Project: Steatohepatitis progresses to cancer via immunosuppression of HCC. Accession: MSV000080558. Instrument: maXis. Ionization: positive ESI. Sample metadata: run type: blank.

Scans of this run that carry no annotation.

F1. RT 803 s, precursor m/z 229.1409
       m/z   Relative
---------------------
   95.0137          4
  107.0611          4
  115.9661          3
  118.0733          4
  145.9536          4
  161.0210          5
  162.9965          5
  181.9804          4
  184.8905         23
  184.9797          3
  189.1077          3
  190.0985          5
  195.1480          3
  229.1408        100

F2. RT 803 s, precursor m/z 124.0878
       m/z   Relative
---------------------
   96.0465          1
  124.0872        100

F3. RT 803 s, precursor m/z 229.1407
       m/z   Relative
---------------------
  119.9758          7
  121.0708          4
  129.9753          7
  142.9862          4
  147.0879          7
  159.9582          5
  160.1366          6
  160.9999          5
  163.9655          9
  181.9791          5
  184.8869          9
  190.9011          4
  205.9863          5
  229.1393        100

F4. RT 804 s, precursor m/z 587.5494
       m/z   Relative
---------------------
   80.9537          2
  223.1341          3
  241.1892          4
  248.8589          2
  250.8519          3
  443.4030          3
  545.4023          3
  557.9592          3
  573.5410          3
  584.4918          3
  584.5861          3
  585.4957          3
  585.5321          3
  587.5488        100

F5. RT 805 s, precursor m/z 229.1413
       m/z   Relative
---------------------
  120.0873          8
  132.1004          5
  139.9901          4
  143.9931          4
  145.9527         17
  158.9613          4
  162.0549          3
  162.9950          6
  163.9624          8
  184.1701          4
  184.8867          9
  187.0613          5
  225.9181          4
  229.1394        100

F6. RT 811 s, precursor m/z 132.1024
       m/z   Relative
---------------------
   86.0984        100
   87.1026          4
   88.0051          5
   97.1030          6
  112.0195          5
  121.9660          6
  132.1043         91

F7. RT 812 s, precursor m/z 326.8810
       m/z   Relative
---------------------
   85.0670          8
   90.9790         58
  124.1230         11
  135.1185          9
  158.9638        100
  197.0679         12
  207.1267         11
  213.8785         10
  215.8902         19
  233.9033         18
  234.8876         11
  261.8942         32
  262.8982          9
  279.9224          9

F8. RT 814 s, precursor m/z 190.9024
       m/z   Relative
---------------------
  104.0110         33
  125.0710         51
  147.0179         47
  149.0660         67
  173.1400         62
  190.9045        100

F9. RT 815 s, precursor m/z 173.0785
       m/z   Relative
---------------------
  107.0722          9
  130.0624         17
  133.0589          7
  133.9332          7
  146.0526          6
  173.0784        100

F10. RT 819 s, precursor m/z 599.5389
       m/z   Relative
---------------------
  101.0741          8
  153.1430          4
  202.8926          4
  293.3054          4
  300.2867          6
  312.3107          4
  379.2516          4
  431.2703          5
  553.2584          8
  596.5972         13
  597.4418          4
  597.5198         41
  597.6038          7
  599.5409        100

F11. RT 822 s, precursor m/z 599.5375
       m/z   Relative
---------------------
  218.9185          5
  258.8878          5
  312.3140          4
  328.3243          5
  329.3185          5
  401.2635          5
  533.5319          4
  591.8585          5
  595.3929          8
  596.6069          9
  596.9197          8
  597.3497          6
  597.5247         38
  599.5368        100

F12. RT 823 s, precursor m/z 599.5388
       m/z   Relative
---------------------
   81.0693          3
   90.9770          4
  181.0831          4
  237.1121          4
  336.9408          4
  339.1910          4
  341.3853          4
  493.5277          4
  571.5085          4
  579.9212          4
  596.4897          4
  596.5924          4
  597.5235         40
  599.5360        100

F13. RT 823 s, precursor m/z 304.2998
       m/z   Relative
---------------------
   90.9792          5
  101.0682         11
  111.0804         13
  176.0653         11
  180.9177          8
  196.0041          7
  212.2348         21
  217.1056          5
  279.9020          8
  302.2198          6
  302.3103         34
  304.3041        100

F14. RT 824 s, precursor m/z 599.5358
       m/z   Relative
---------------------
  187.1456          5
  188.9109          5
  310.3149          3
  359.3652          3
  417.1831          4
  501.3444          4
  554.9991          3
  557.4927          3
  596.3762          4
  596.5157          6
  596.6010          8
  597.5198         46
  597.6078         11
  599.5394        100

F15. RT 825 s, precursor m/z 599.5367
       m/z   Relative
---------------------
  184.8877          2
  226.9500          2
  300.2514          2
  328.3130          2
  336.9314          2
  430.9017          2
  483.3274          2
  596.3839          3
  596.5995          3
  597.4061          3
  597.5200         15
  597.5956          2
  597.7900          2
  599.5356        100

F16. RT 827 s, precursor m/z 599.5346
       m/z   Relative
---------------------
  133.0772          4
  190.9030          3
  280.2916          3
  328.3204          3
  436.8414          2
  455.2018          3
  510.2867          4
  533.5247          3
  596.3886          6
  596.6091          3
  597.4405          3
  597.5187         20
  597.5934          5
  599.5355        100

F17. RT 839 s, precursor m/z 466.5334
       m/z   Relative
---------------------
   90.9814          6
  154.0772          4
  207.0924          4
  226.9518          5
  230.9822          5
  269.9916          4
  364.2673          7
  374.9518          7
  378.2262          3
  418.9942          3
  421.8444          3
  463.7344          4
  464.5158          4
  466.5360        100

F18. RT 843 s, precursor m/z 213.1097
       m/z   Relative
---------------------
   79.0602        100
  143.0013         85
  198.0956         63

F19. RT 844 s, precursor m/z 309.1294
       m/z   Relative
---------------------
   83.0508          9
  176.0617          7
  197.0133          9
  207.1112         13
  210.0352          6
  241.9897          5
  253.8739          6
  267.0542          8
  307.1502          9
  307.1928         10
  309.1297        100

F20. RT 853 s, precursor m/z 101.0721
       m/z   Relative
---------------------
  100.0796         11
  101.0131          5
  101.0712        100

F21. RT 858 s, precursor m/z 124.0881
       m/z   Relative
---------------------
   82.9407          1
  104.9558          1
  124.0883        100

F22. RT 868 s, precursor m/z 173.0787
       m/z   Relative
---------------------
  113.0727          5
  122.0708          6
  131.0588          9
  133.9302          7
  143.9410          4
  173.0782        100

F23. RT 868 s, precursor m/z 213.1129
       m/z   Relative
---------------------
  130.0849         18
  137.0942          8
  173.1196         14
  174.1149          8
  179.0999          8
  213.1109        100

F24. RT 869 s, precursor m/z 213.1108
       m/z   Relative
---------------------
   84.0855          7
  130.0869         19
  167.1016          4
  210.7526          5
  213.1135        100

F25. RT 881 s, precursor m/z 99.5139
       m/z   Relative
---------------------
   79.0006          5
   82.0671          5
   88.0055         53
   90.0058          5
   93.9458          5
   97.0106        100
   97.9439          2
   98.0048         12

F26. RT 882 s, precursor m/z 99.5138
       m/z   Relative
---------------------
   74.9413          3
   78.9995          2
   87.0050          3
   88.0065         42
   89.0027          2
   97.0112        100
   98.0101         14

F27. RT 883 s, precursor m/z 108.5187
       m/z   Relative
---------------------
   79.9400          4
   86.0083          8
   86.0267          7
   87.0089         36
   88.0056          7
   88.9542          5
   95.0143          6
   96.0142         13
   97.0112         43
   97.9502          6
   98.0144        100
   99.0138          6
  104.0243          9
  106.0180         13

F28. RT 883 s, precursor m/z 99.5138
       m/z   Relative
---------------------
   74.9401          7
   79.0017         13
   87.0060          7
   87.0214          3
   88.0055         20
   88.0682          2
   89.0053         10
   91.0116          3
   96.0115         12
   97.0112        100
   98.0086         16

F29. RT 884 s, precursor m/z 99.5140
       m/z   Relative
---------------------
   74.9380          3
   78.0014          7
   79.0030          3
   86.9490          3
   87.0062         91
   88.0059         25
   89.0030          4
   89.0300          3
   90.9471          9
   96.0106         62
   97.0113        100
   98.0085         10

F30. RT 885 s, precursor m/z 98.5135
       m/z   Relative
---------------------
   78.0023          5
   86.0098          8
   87.0061        100
   90.9508          6
   95.0146          6
   96.0105         83
   97.0106          9

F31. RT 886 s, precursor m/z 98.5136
       m/z   Relative
---------------------
   77.0005          2
   78.0004          6
   86.0083          5
   87.0066        100
   88.0076          2
   90.9490         10
   95.0126          8
   96.0110         98
   97.0109          4

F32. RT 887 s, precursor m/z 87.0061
       m/z   Relative
---------------------
   86.0078        100
   86.0974         12
   87.0067         54
   87.3214         16

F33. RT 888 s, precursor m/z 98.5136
       m/z   Relative
---------------------
   78.0016          8
   82.9985          3
   86.0074          6
   87.0062        100
   88.0074          3
   90.0098          2
   90.9485          3
   95.0123         11
   96.0110         86
   97.0126          2

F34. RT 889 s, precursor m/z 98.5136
       m/z   Relative
---------------------
   78.0016          6
   86.0066          9
   87.0064         90
   88.0064          4
   90.9494          7
   95.0147          4
   96.0113        100
   97.0124          5

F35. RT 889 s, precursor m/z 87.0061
       m/z   Relative
---------------------
   77.0013         36
   78.0014         21
   87.0066        100

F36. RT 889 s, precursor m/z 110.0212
       m/z   Relative
---------------------
   78.0014         10
   86.0087         11
   87.0061        100
   90.9488          3
   95.0139          6
   96.0111         71
   97.0104          2
   98.0151         14
   99.0144         32
   99.9498          4
  105.0157          6
  108.0194          5
  110.0226          4

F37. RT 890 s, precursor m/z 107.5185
       m/z   Relative
---------------------
   77.0026         18
   78.0023         22
   86.0092        100
   87.0064         18
   88.9515         13
   93.0224         11
   95.0147         99
   96.0143         29
   98.0151          9
  102.0229         16

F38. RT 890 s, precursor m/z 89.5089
       m/z   Relative
---------------------
   78.0016         11
   86.0083         14
   87.0062        100

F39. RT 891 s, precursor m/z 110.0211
       m/z   Relative
---------------------
   78.0013         10
   86.0087          6
   87.0061        100
   90.0091          3
   95.0140          8
   96.0111         64
   97.0122          3
   98.0158         12
   99.0146         37
   99.9494          5
  100.0148          2
  105.0157          5
  108.0203          5
  110.0203          4

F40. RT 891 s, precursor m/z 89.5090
       m/z   Relative
---------------------
   78.0007          7
   86.0086         11
   87.0063        100

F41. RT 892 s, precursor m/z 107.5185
       m/z   Relative
---------------------
   75.0106         10
   77.0035          7
   78.0010          8
   84.0217          7
   86.0077        100
   87.0073         15
   89.9441          7
   93.0220         34
   95.0116         50
   96.0106          7
   97.9501          6
   98.0169         22
  100.0765          6
  104.0198         15

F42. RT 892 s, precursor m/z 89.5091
       m/z   Relative
---------------------
   78.0019          6
   86.0082         14
   87.0060        100

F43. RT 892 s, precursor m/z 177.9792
       m/z   Relative
---------------------
  109.9683         27
  118.9663         25
  119.0470         25
  121.0785         32
  131.0025         61
  146.9612         53
  149.0118        100
  155.9747         55
  158.9664         56
  162.0725         25
  165.9722         25
  167.0247         45
  167.0403         54
  177.9818         75

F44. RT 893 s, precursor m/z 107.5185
       m/z   Relative
---------------------
   83.9741          9
   84.0103         12
   85.9587         10
   86.0089        100
   87.0064         66
   88.0256         11
   89.9661         11
   93.0228         45
   95.0152         32
   96.0498          9
   98.0166         19
   98.9828         15
   99.0147         14
  104.0186         20

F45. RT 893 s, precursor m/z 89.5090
       m/z   Relative
---------------------
   78.0006         10
   86.0078         11
   87.0058        100

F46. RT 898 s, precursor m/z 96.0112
       m/z   Relative
---------------------
   77.0059          3
   77.9977          7
   82.9829          3
   86.0074         23
   87.0066        100
   87.0387          3
   90.9514         18
   93.0230          4
   94.0668          4
   96.0111         35

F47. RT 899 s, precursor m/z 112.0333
       m/z   Relative
---------------------
   78.0018          4
   87.0062        100
   88.0062         12
   90.9487         18
   96.0109         58
   97.0112         22
   98.0107          3
   99.0147          7
   99.9496         26
  100.9449          6
  105.0164          4
  106.0161          7
  107.0139          2
  109.9448          3

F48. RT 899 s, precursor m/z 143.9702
       m/z   Relative
---------------------
   84.9626         16
   97.9694        100
   98.9699         28
  113.9645         71
  114.9681         14
  116.9701         13
  117.0300         17
  118.9445         26
  121.9667         71
  122.0201         22
  125.9879         14
  131.9752         41
  136.9546         54
  141.9527         15

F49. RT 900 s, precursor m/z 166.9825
       m/z   Relative
---------------------
   79.0589         13
   84.9610        100
  102.9709         27
  119.9599         12
  126.9691         13
  131.9751         11
  132.1021          9
  140.9754          9
  143.9789         12
  145.9717          9
  146.9768         13
  154.0600         12
  162.0037         13
  164.9821         11

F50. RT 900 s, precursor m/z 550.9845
       m/z   Relative
---------------------
  113.9639          8
  115.9624          7
  133.9699         14
  246.9210          8
  247.9338         15
  266.9236          7
  470.9898          9
  525.9781          9
  526.9945        100
  527.4905         30
  527.9948         13
  528.9429          6
  537.0079         13
  537.4985          6
